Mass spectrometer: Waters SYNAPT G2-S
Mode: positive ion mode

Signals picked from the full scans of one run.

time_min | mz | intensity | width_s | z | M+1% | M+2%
1.13 | 199.073 | 4.0e2 | 7 | - | - | -
1.15 | 187.108 | 5.9e3 | 4 | - | - | -
1.15 | 210.076 | 2.1e3 | 4 | - | - | -
1.15 | 126.055 | 1.9e3 | 7 | - | - | -
1.15 | 143.082 | 1.9e3 | 5 | - | - | -
1.15 | 255.097 | 1.7e3 | 4 | - | - | -
1.15 | 283.140 | 1.2e3 | 4 | - | - | -
1.15 | 134.060 | 1.1e3 | 6 | - | - | -
1.15 | 118.086 | 8.9e2 | 5 | - | - | -
1.15 | 231.081 | 5.3e2 | 9 | - | - | -
1.15 | 282.100 | 5.2e2 | 9 | - | - | -
1.16 | 375.115 | 2.7e3 | 3 | - | - | -
1.16 | 167.032 | 2.4e3 | 4 | - | - | -
1.16 | 208.100 | 1.8e3 | 4 | - | - | -
1.16 | 198.124 | 1.8e3 | 5 | - | - | -
1.16 | 243.073 | 1.7e3 | 3 | - | - | -
1.16 | 321.082 | 1.2e3 | 7 | - | - | -
1.16 | 224.129 | 9.3e2 | 5 | - | - | -
1.16 | 261.144 | 9.1e2 | 3 | - | - | -
1.16 | 146.082 | 9.0e2 | 6 | - | - | -
1.16 | 382.074 | 6.6e2 | 5 | - | - | -
1.16 | 119.049 | 6.5e2 | 10 | - | - | -
1.16 | 138.019 | 5.9e2 | 7 | - | - | -
1.16 | 244.082 | 5.7e2 | 6 | - | - | -
1.16 | 315.153 | 5.1e2 | 6 | - | - | -
1.16 | 365.107 | 5.0e2 | 11 | - | - | -
1.18 | 200.103 | 7.0e3 | 4 | - | - | -
1.18 | 148.040 | 5.5e3 | 5 | - | - | -
1.18 | 115.087 | 5.4e3 | 3 | - | - | -
1.18 | 215.139 | 4.8e3 | 4 | - | - | -
1.18 | 382.149 | 4.0e3 | 6 | 1 | 18 | -
1.18 | 258.134 | 3.6e3 | 8 | 1 | 16 | -
1.18 | 230.139 | 2.6e3 | 7 | - | - | -
1.18 | 221.081 | 2.0e3 | 4 | - | - | -
1.18 | 171.113 | 2.0e3 | 3 | - | - | -
1.18 | 453.080 | 1.9e3 | 4 | - | - | -
1.18 | 204.123 | 1.6e3 | 5 | - | - | -
1.18 | 139.087 | 1.6e3 | 4 | - | - | -
1.18 | 212.054 | 1.5e3 | 6 | - | - | -
1.18 | 206.118 | 1.1e3 | 4 | - | - | -
1.18 | 243.145 | 8.6e2 | 6 | - | - | -
1.18 | 318.041 | 7.2e2 | 4 | - | - | -
1.18 | 211.075 | 5.3e2 | 5 | - | - | -
1.18 | 243.134 | 4.5e2 | 5 | - | - | -
1.20 | 313.151 | 3.3e3 | 4 | - | - | -
1.20 | 347.156 | 3.1e3 | 4 | 1 | 14 | -
1.20 | 294.155 | 2.7e3 | 13 | - | - | -
1.20 | 483.121 | 2.4e3 | 5 | - | - | -
1.20 | 158.118 | 2.1e3 | 7 | - | - | -
1.20 | 146.060 | 1.9e3 | 3 | - | - | -
1.20 | 242.114 | 1.8e3 | 5 | - | - | -
1.20 | 302.067 | 1.6e3 | 5 | - | - | -
1.20 | 124.076 | 1.3e3 | 4 | - | - | -
1.20 | 253.082 | 1.3e3 | 7 | - | - | -
1.20 | 198.088 | 1.0e3 | 4 | - | - | -
1.20 | 237.087 | 9.6e2 | 6 | - | - | -
1.20 | 306.109 | 8.9e2 | 4 | - | - | -
1.20 | 183.077 | 7.6e2 | 6 | - | - | -
1.20 | 302.136 | 6.9e2 | 9 | - | - | -
1.20 | 155.118 | 5.8e2 | 3 | - | - | -
1.20 | 330.130 | 4.8e2 | 7 | - | - | -
1.21 | 170.045 | 4.8e3 | 6 | - | - | -
1.21 | 147.046 | 3.4e3 | 4 | - | - | -
1.21 | 156.114 | 1.9e3 | 4 | - | - | -
1.21 | 137.060 | 1.8e3 | 4 | - | - | -
1.21 | 327.100 | 1.1e3 | 4 | - | - | -
1.21 | 114.055 | 1.0e3 | 6 | - | - | -
1.21 | 146.053 | 7.4e2 | 7 | - | - | -
1.21 | 288.100 | 6.9e2 | 5 | - | - | -
1.21 | 284.127 | 6.6e2 | 11 | - | - | -
1.21 | 261.108 | 5.6e2 | 5 | - | - | -
1.21 | 422.250 | 4.4e2 | 12 | - | - | -
1.23 | 230.113 | 5.2e3 | 5 | - | - | -
1.23 | 343.161 | 4.2e3 | 3 | - | - | -
1.23 | 184.108 | 4.2e3 | 4 | - | - | -
1.23 | 219.080 | 2.4e3 | 4 | - | - | -
1.23 | 169.050 | 2.2e3 | 5 | - | - | -
1.23 | 218.103 | 2.0e3 | 4 | - | - | -
1.23 | 191.082 | 1.6e3 | 6 | - | - | -
1.23 | 171.077 | 1.4e3 | 4 | - | - | -
1.23 | 207.115 | 9.0e2 | 4 | - | - | -
1.23 | 225.036 | 8.7e2 | 3 | - | - | -
1.23 | 299.135 | 8.2e2 | 5 | - | - | -
1.23 | 151.039 | 7.6e2 | 6 | - | - | -
1.23 | 300.142 | 4.3e2 | 10 | - | - | -
1.25 | 175.087 | 7.9e3 | 3 | - | - | -
1.25 | 289.049 | 7.4e3 | 3 | - | - | -
1.25 | 127.087 | 5.9e3 | 3 | - | - | -
1.25 | 240.036 | 5.4e3 | 3 | - | - | -
1.25 | 301.140 | 5.2e3 | 5 | - | - | -
1.25 | 283.130 | 4.3e3 | 5 | - | - | -
1.25 | 169.061 | 4.1e3 | 6 | - | - | -
1.25 | 237.124 | 3.3e3 | 4 | - | - | -
1.25 | 100.076 | 2.5e3 | 16 | - | - | -
1.25 | 214.108 | 2.0e3 | 5 | - | - | -
1.25 | 110.061 | 1.5e3 | 4 | - | - | -
1.25 | 137.046 | 1.4e3 | 5 | - | - | -
1.25 | 146.028 | 9.4e2 | 10 | - | - | -
1.25 | 182.067 | 9.3e2 | 4 | - | - | -
1.25 | 240.124 | 8.8e2 | 5 | - | - | -
1.25 | 477.740 | 7.4e2 | 4 | - | - | -
1.27 | 315.065 | 7.4e3 | 4 | - | - | -
1.27 | 173.092 | 6.6e3 | 4 | - | - | -
1.27 | 243.044 | 5.4e3 | 4 | - | - | -
1.27 | 307.060 | 5.2e3 | 4 | - | - | -
1.27 | 130.066 | 3.3e3 | 3 | - | - | -
1.27 | 265.155 | 2.5e3 | 5 | - | - | -
1.27 | 186.022 | 2.4e3 | 6 | - | - | -
1.27 | 149.072 | 2.4e3 | 4 | - | - | -
1.27 | 214.017 | 2.2e3 | 4 | - | - | -
1.27 | 503.079 | 2.1e3 | 4 | - | - | -
1.27 | 166.098 | 2.0e3 | 4 | - | - | -
1.27 | 262.018 | 1.6e3 | 7 | - | - | -
1.27 | 261.054 | 1.6e3 | 6 | - | - | -
1.27 | 313.053 | 1.5e3 | 4 | - | - | -
1.27 | 257.148 | 5.7e2 | 7 | - | - | -
1.27 | 206.082 | 4.6e2 | 6 | - | - | -
1.28 | 438.197 | 7.8e3 | 4 | 1 | 26 | -
1.28 | 184.097 | 7.4e3 | 4 | - | - | -
1.28 | 456.207 | 4.3e3 | 8 | 1 | 24 | -
1.28 | 291.084 | 3.4e3 | 6 | - | - | -
1.28 | 168.066 | 2.8e3 | 10 | - | - | -
1.28 | 181.135 | 1.1e3 | 10 | - | - | -
1.30 | 140.071 | 7.9e3 | 4 | - | - | -
1.30 | 162.022 | 2.7e3 | 5 | - | - | -
1.30 | 167.118 | 1.9e3 | 6 | - | - | -
1.30 | 414.197 | 1.4e3 | 9 | - | - | -
1.30 | 384.186 | 1.4e3 | 3 | - | - | -
1.30 | 294.109 | 6.3e2 | 5 | - | - | -
1.30 | 204.066 | 6.3e2 | 6 | - | - | -
1.30 | 478.191 | 4.8e2 | 6 | - | - | -
1.32 | 435.209 | 3.5e3 | 4 | - | - | -
1.32 | 315.167 | 1.5e3 | 4 | - | - | -
1.32 | 341.047 | 1.4e3 | 7 | - | - | -
1.32 | 333.167 | 1.2e3 | 8 | - | - | -
1.32 | 202.017 | 9.7e2 | 9 | - | - | -
1.32 | 339.069 | 8.8e2 | 5 | - | - | -
1.32 | 298.176 | 7.1e2 | 4 | - | - | -
1.33 | 198.077 | 8.0e3 | 5 | - | - | -
1.33 | 160.076 | 7.2e3 | 5 | - | - | -
1.33 | 272.124 | 6.3e3 | 4 | - | - | -
1.33 | 187.108 | 5.9e3 | 5 | - | - | -
1.33 | 195.077 | 5.9e3 | 6 | - | - | -
1.33 | 333.148 | 5.9e3 | 6 | - | - | -
1.33 | 162.055 | 5.7e3 | 5 | - | - | -
1.33 | 136.076 | 5.2e3 | 5 | - | - | -
1.33 | 315.137 | 5.0e3 | 6 | - | - | -
1.33 | 399.126 | 3.6e3 | 7 | - | - | -
1.33 | 134.061 | 3.4e3 | 5 | - | - | -
1.33 | 293.114 | 3.2e3 | 4 | - | - | -
1.33 | 415.100 | 2.1e3 | 7 | - | - | -
1.33 | 188.092 | 2.1e3 | 5 | - | - | -
1.33 | 312.118 | 2.0e3 | 6 | - | - | -
1.33 | 228.087 | 1.8e3 | 10 | - | - | -
1.33 | 241.082 | 1.7e3 | 5 | - | - | -
1.33 | 600.267 | 1.5e3 | 6 | - | - | -
1.33 | 279.094 | 1.2e3 | 22 | - | - | -
1.33 | 412.088 | 1.1e3 | 5 | - | - | -
1.33 | 248.059 | 7.6e2 | 4 | - | - | -
1.33 | 141.066 | 6.6e2 | 4 | - | - | -
1.35 | 265.085 | 5.8e3 | 4 | - | - | -
1.35 | 149.046 | 5.6e3 | 6 | - | - | -
1.35 | 132.012 | 5.5e3 | 4 | - | - | -
1.35 | 296.160 | 3.9e3 | 6 | - | - | -
1.35 | 192.033 | 3.7e3 | 4 | - | - | -
1.35 | 145.050 | 2.4e3 | 5 | - | - | -
1.35 | 208.063 | 2.3e3 | 6 | - | - | -
1.35 | 147.045 | 2.1e3 | 7 | - | - | -
1.35 | 179.071 | 1.9e3 | 7 | - | - | -
1.35 | 392.156 | 1.3e3 | 5 | - | - | -
1.35 | 225.086 | 1.1e3 | 8 | - | - | -
1.35 | 357.175 | 1.1e3 | 7 | - | - | -
1.35 | 252.089 | 1.1e3 | 5 | - | - | -
1.35 | 217.064 | 7.5e2 | 6 | - | - | -
1.38 | 265.130 | 7.9e3 | 6 | - | - | -
1.38 | 251.102 | 6.9e3 | 6 | - | - | -
1.38 | 167.082 | 5.6e3 | 6 | - | - | -
1.38 | 211.108 | 5.5e3 | 5 | - | - | -
1.38 | 180.088 | 5.3e3 | 5 | - | - | -
1.38 | 175.108 | 5.2e3 | 4 | - | - | -
1.38 | 584.267 | 5.1e3 | 5 | - | - | -
1.38 | 139.087 | 3.5e3 | 5 | - | - | -
1.38 | 310.176 | 3.4e3 | 8 | - | - | -
1.38 | 185.092 | 3.2e3 | 4 | - | - | -
1.38 | 167.071 | 3.1e3 | 7 | - | - | -
1.38 | 286.176 | 2.9e3 | 6 | - | - | -
1.38 | 191.082 | 2.7e3 | 5 | - | - | -
1.38 | 130.087 | 2.6e3 | 5 | - | - | -
1.38 | 171.113 | 2.5e3 | 5 | - | - | -
1.38 | 280.166 | 2.5e3 | 7 | - | - | -
1.38 | 129.103 | 2.4e3 | 9 | - | - | -
1.38 | 194.081 | 2.3e3 | 13 | - | - | -
1.38 | 247.075 | 1.7e3 | 9 | - | - | -
1.38 | 177.055 | 1.7e3 | 5 | - | - | -
1.38 | 355.151 | 1.4e3 | 7 | - | - | -
1.38 | 148.076 | 1.3e3 | 6 | - | - | -
1.38 | 214.072 | 1.1e3 | 6 | - | - | -
1.38 | 302.140 | 9.7e2 | 11 | - | - | -
1.38 | 327.116 | 8.2e2 | 9 | - | - | -
1.38 | 256.131 | 6.5e2 | 13 | - | - | -
1.40 | 196.097 | 7.6e3 | 5 | - | - | -
1.40 | 136.040 | 5.6e3 | 3 | - | - | -
1.40 | 216.087 | 3.8e3 | 5 | - | - | -
1.40 | 323.161 | 3.4e3 | 8 | - | - | -
1.40 | 198.113 | 2.5e3 | 6 | - | - | -
1.40 | 114.066 | 2.3e3 | 9 | - | - | -
1.40 | 180.114 | 2.0e3 | 7 | - | - | -
1.40 | 207.079 | 1.8e3 | 5 | - | - | -
1.40 | 259.130 | 1.5e3 | 9 | - | - | -
1.40 | 197.081 | 1.3e3 | 6 | - | - | -
1.40 | 166.050 | 1.3e3 | 6 | - | - | -
1.40 | 186.076 | 1.2e3 | 6 | - | - | -
1.40 | 123.044 | 1.1e3 | 6 | - | - | -
1.40 | 270.097 | 1.1e3 | 25 | - | - | -
1.40 | 300.118 | 1.0e3 | 7 | - | - | -
1.40 | 339.155 | 9.6e2 | 5 | - | - | -
1.40 | 240.135 | 8.4e2 | 10 | - | - | -
1.40 | 270.145 | 7.5e2 | 12 | - | - | -
1.41 | 268.166 | 7.8e3 | 4 | - | - | -
1.41 | 118.087 | 6.9e3 | 7 | - | - | -
1.41 | 289.049 | 5.8e3 | 6 | - | - | -
1.41 | 598.283 | 5.8e3 | 5 | - | - | -
1.41 | 265.122 | 5.3e3 | 6 | - | - | -
1.41 | 170.081 | 5.2e3 | 4 | - | - | -
1.41 | 230.102 | 5.1e3 | 7 | - | - | -
1.41 | 179.050 | 4.3e3 | 5 | - | - | -
1.41 | 272.113 | 3.5e3 | 5 | - | - | -
1.41 | 198.124 | 2.9e3 | 6 | - | - | -
1.41 | 190.052 | 2.7e3 | 10 | - | - | -
1.41 | 284.161 | 2.5e3 | 6 | - | - | -
1.41 | 182.118 | 2.4e3 | 13 | - | - | -
1.41 | 336.120 | 2.2e3 | 4 | - | - | -
1.41 | 214.017 | 2.1e3 | 7 | - | - | -
1.41 | 179.082 | 2.0e3 | 7 | - | - | -
1.41 | 165.102 | 1.8e3 | 14 | - | - | -
1.41 | 400.125 | 1.5e3 | 7 | - | - | -
1.41 | 241.131 | 1.3e3 | 7 | - | - | -
1.41 | 234.077 | 1.0e3 | 8 | - | - | -
1.43 | 163.087 | 6.1e3 | 3 | - | - | -
1.43 | 212.092 | 6.0e3 | 5 | - | - | -
1.43 | 279.099 | 6.0e3 | 4 | - | - | -
1.43 | 242.102 | 5.7e3 | 5 | - | - | -
1.43 | 213.088 | 4.3e3 | 5 | - | - | -
1.43 | 150.057 | 4.1e3 | 10 | - | - | -
1.43 | 553.262 | 3.1e3 | 4 | - | - | -
1.43 | 215.139 | 2.9e3 | 8 | - | - | -
1.43 | 253.130 | 2.9e3 | 4 | - | - | -
1.43 | 257.113 | 2.8e3 | 5 | - | - | -
1.43 | 247.108 | 2.8e3 | 3 | - | - | -
1.43 | 193.098 | 2.3e3 | 14 | - | - | -
1.43 | 269.114 | 1.4e3 | 12 | - | - | -
1.43 | 156.078 | 8.5e2 | 14 | - | - | -
1.45 | 180.102 | 7.5e3 | 4 | - | - | -
1.45 | 182.081 | 7.4e3 | 9 | - | - | -
1.45 | 178.050 | 7.3e3 | 4 | - | - | -
1.45 | 160.042 | 7.1e3 | 3 | - | - | -
1.45 | 296.160 | 4.6e3 | 4 | - | - | -
1.45 | 200.092 | 2.7e3 | 8 | - | - | -
1.45 | 122.060 | 2.6e3 | 9 | - | - | -
1.45 | 384.185 | 2.4e3 | 6 | - | - | -
1.45 | 294.181 | 2.3e3 | 8 | - | - | -
1.45 | 245.096 | 2.2e3 | 8 | - | - | -
1.45 | 333.117 | 2.0e3 | 7 | - | - | -
1.45 | 324.192 | 1.9e3 | 4 | - | - | -
1.45 | 332.170 | 1.7e3 | 10 | - | - | -
1.45 | 261.089 | 1.3e3 | 8 | - | - | -
1.45 | 111.044 | 1.1e3 | 12 | - | - | -
1.45 | 186.058 | 9.9e2 | 4 | - | - | -
1.47 | 292.118 | 8.0e3 | 5 | - | - | -
1.47 | 190.087 | 4.9e3 | 5 | - | - | -
1.47 | 178.087 | 4.0e3 | 6 | - | - | -
1.47 | 204.068 | 4.0e3 | 3 | - | - | -
1.47 | 322.176 | 3.2e3 | 7 | - | - | -
1.47 | 222.079 | 3.0e3 | 4 | - | - | -
1.47 | 312.156 | 2.9e3 | 5 | - | - | -
1.47 | 408.186 | 2.6e3 | 4 | - | - | -
1.47 | 241.118 | 2.4e3 | 9 | - | - | -
1.47 | 221.128 | 2.4e3 | 8 | - | - | -
1.47 | 224.092 | 2.2e3 | 14 | - | - | -
1.47 | 238.093 | 1.8e3 | 8 | - | - | -
1.47 | 284.111 | 1.8e3 | 9 | - | - | -
1.48 | 271.129 | 7.3e3 | 6 | - | - | -
1.48 | 126.055 | 6.2e3 | 8 | - | - | -
1.48 | 194.118 | 6.2e3 | 4 | - | - | -
1.48 | 256.118 | 5.1e3 | 7 | - | - | -
1.48 | 323.160 | 5.1e3 | 4 | - | - | -
1.48 | 164.071 | 4.5e3 | 4 | - | - | -
1.48 | 238.069 | 3.2e3 | 6 | - | - | -
1.48 | 180.067 | 2.6e3 | 9 | - | - | -
1.48 | 200.129 | 2.5e3 | 5 | - | - | -
1.48 | 139.039 | 2.1e3 | 6 | - | - | -
1.48 | 328.152 | 1.8e3 | 10 | - | - | -
1.48 | 357.213 | 1.8e3 | 7 | - | - | -
1.48 | 162.092 | 7.3e2 | 11 | - | - | -
1.50 | 196.097 | 8.0e3 | 4 | - | - | -
1.50 | 225.123 | 7.9e3 | 6 | - | - | -
1.50 | 202.053 | 7.5e3 | 6 | - | - | -
1.50 | 183.066 | 7.2e3 | 5 | - | - | -
1.50 | 313.140 | 6.6e3 | 6 | - | - | -
1.50 | 309.144 | 5.9e3 | 7 | - | - | -
1.50 | 268.118 | 5.7e3 | 3 | - | - | -
1.50 | 165.055 | 5.7e3 | 7 | - | - | -
1.50 | 340.187 | 5.6e3 | 4 | - | - | -
1.50 | 124.076 | 5.0e3 | 4 | - | - | -
1.50 | 199.144 | 4.7e3 | 6 | - | - | -
1.50 | 112.076 | 4.5e3 | 4 | - | - | -
1.50 | 142.086 | 4.5e3 | 3 | - | - | -
1.50 | 310.143 | 4.4e3 | 6 | - | - | -
1.50 | 257.150 | 3.3e3 | 5 | - | - | -
1.50 | 138.092 | 2.8e3 | 7 | - | - | -
1.50 | 122.026 | 2.6e3 | 5 | - | - | -
1.50 | 338.171 | 2.4e3 | 4 | - | - | -
1.50 | 413.189 | 1.7e3 | 7 | - | - | -
1.50 | 298.176 | 1.5e3 | 7 | - | - | -
1.50 | 113.060 | 1.3e3 | 8 | - | - | -
1.50 | 179.118 | 1.2e3 | 27 | - | - | -
1.50 | 169.134 | 1.2e3 | 4 | - | - | -
1.50 | 404.150 | 1.2e3 | 12 | - | - | -
1.50 | 336.110 | 9.5e2 | 10 | - | - | -
1.52 | 170.081 | 6.5e3 | 4 | - | - | -
1.52 | 315.138 | 5.5e3 | 4 | - | - | -
1.52 | 183.077 | 5.3e3 | 4 | - | - | -
1.52 | 136.076 | 5.0e3 | 5 | - | - | -
1.52 | 272.124 | 4.2e3 | 5 | - | - | -
1.52 | 327.154 | 2.8e3 | 9 | - | - | -
1.52 | 326.170 | 2.7e3 | 6 | - | - | -
1.52 | 307.129 | 2.6e3 | 11 | - | - | -
1.52 | 240.086 | 2.1e3 | 7 | - | - | -
1.52 | 317.128 | 2.0e3 | 5 | - | - | -
1.52 | 200.037 | 1.8e3 | 8 | - | - | -
1.52 | 232.118 | 1.8e3 | 4 | - | - | -
1.52 | 334.139 | 1.5e3 | 6 | - | - | -
1.52 | 324.154 | 1.5e3 | 17 | - | - | -
1.52 | 330.115 | 1.3e3 | 9 | - | - | -
1.52 | 241.085 | 1.0e3 | 11 | - | - | -
1.53 | 336.156 | 6.2e3 | 4 | - | - | -
1.53 | 154.087 | 5.8e3 | 4 | - | - | -
1.53 | 121.029 | 5.7e3 | 4 | - | - | -
1.53 | 184.109 | 5.2e3 | 7 | - | - | -
1.53 | 382.149 | 4.9e3 | 3 | - | - | -
1.53 | 296.161 | 4.7e3 | 5 | - | - | -
1.53 | 280.085 | 4.4e3 | 3 | - | - | -
1.53 | 282.181 | 3.3e3 | 4 | - | - | -
1.53 | 153.055 | 2.3e3 | 8 | - | - | -
1.53 | 216.123 | 1.7e3 | 10 | - | - | -
1.53 | 294.136 | 1.5e3 | 4 | - | - | -
1.53 | 356.134 | 1.2e3 | 8 | - | - | -
1.53 | 361.171 | 1.1e3 | 15 | - | - | -
1.55 | 151.087 | 5.9e3 | 6 | - | - | -
1.55 | 327.069 | 4.7e3 | 4 | - | - | -
1.55 | 207.113 | 2.9e3 | 7 | - | - | -
1.55 | 364.139 | 2.9e3 | 3 | - | - | -
1.55 | 327.166 | 2.7e3 | 6 | - | - | -
1.55 | 139.087 | 2.6e3 | 10 | - | - | -
1.55 | 107.049 | 2.4e3 | 6 | - | - | -
1.55 | 291.135 | 2.2e3 | 9 | - | - | -
1.55 | 223.108 | 1.9e3 | 26 | - | - | -
1.55 | 101.060 | 1.9e3 | 3 | - | - | -
1.55 | 268.080 | 1.9e3 | 8 | - | - | -
1.55 | 148.113 | 1.8e3 | 4 | - | - | -
1.55 | 169.050 | 1.8e3 | 3 | - | - | -
1.55 | 173.129 | 1.5e3 | 9 | - | - | -
1.55 | 292.085 | 1.4e3 | 8 | - | - | -
1.55 | 300.135 | 1.2e3 | 7 | - | - | -
1.57 | 179.082 | 7.4e3 | 3 | - | - | -
1.57 | 263.139 | 4.7e3 | 3 | - | - | -
1.57 | 369.081 | 4.6e3 | 3 | - | - | -
1.57 | 152.107 | 4.4e3 | 4 | - | - | -
1.57 | 154.098 | 3.8e3 | 5 | - | - | -
1.57 | 193.050 | 2.9e3 | 6 | - | - | -
1.57 | 153.066 | 2.6e3 | 9 | - | - | -
1.57 | 176.107 | 2.3e3 | 6 | - | - | -
1.57 | 174.091 | 2.2e3 | 10 | - | - | -
1.57 | 168.065 | 2.2e3 | 8 | - | - | -
1.57 | 266.102 | 1.9e3 | 3 | - | - | -
1.57 | 218.046 | 1.7e3 | 5 | - | - | -
1.57 | 166.051 | 1.4e3 | 5 | - | - | -
1.57 | 321.145 | 1.1e3 | 9 | - | - | -
1.57 | 289.086 | 7.3e2 | 8 | - | - | -
1.59 | 245.150 | 6.7e3 | 4 | - | - | -
1.59 | 236.056 | 6.1e3 | 5 | - | - | -
1.59 | 241.071 | 4.8e3 | 4 | - | - | -
1.59 | 224.128 | 4.5e3 | 4 | - | - | -
1.59 | 349.139 | 3.1e3 | 4 | - | - | -
1.59 | 176.071 | 2.9e3 | 12 | - | - | -
1.59 | 367.150 | 2.4e3 | 8 | - | - | -
1.59 | 269.111 | 2.2e3 | 6 | - | - | -
1.59 | 439.171 | 2.2e3 | 7 | - | - | -
1.59 | 196.061 | 2.2e3 | 7 | - | - | -
1.59 | 351.157 | 2.1e3 | 4 | - | - | -
1.59 | 155.106 | 2.1e3 | 7 | - | - | -
1.59 | 222.113 | 1.7e3 | 5 | - | - | -
1.59 | 379.150 | 1.1e3 | 6 | - | - | -
1.59 | 141.103 | 1.0e3 | 5 | - | - | -
1.60 | 208.060 | 4.9e3 | 7 | - | - | -
1.60 | 186.113 | 3.8e3 | 6 | - | - | -
1.60 | 240.135 | 3.6e3 | 9 | - | - | -
1.60 | 165.093 | 3.2e3 | 6 | - | - | -
1.60 | 244.130 | 2.6e3 | 5 | - | - | -
1.60 | 171.113 | 2.4e3 | 8 | - | - | -
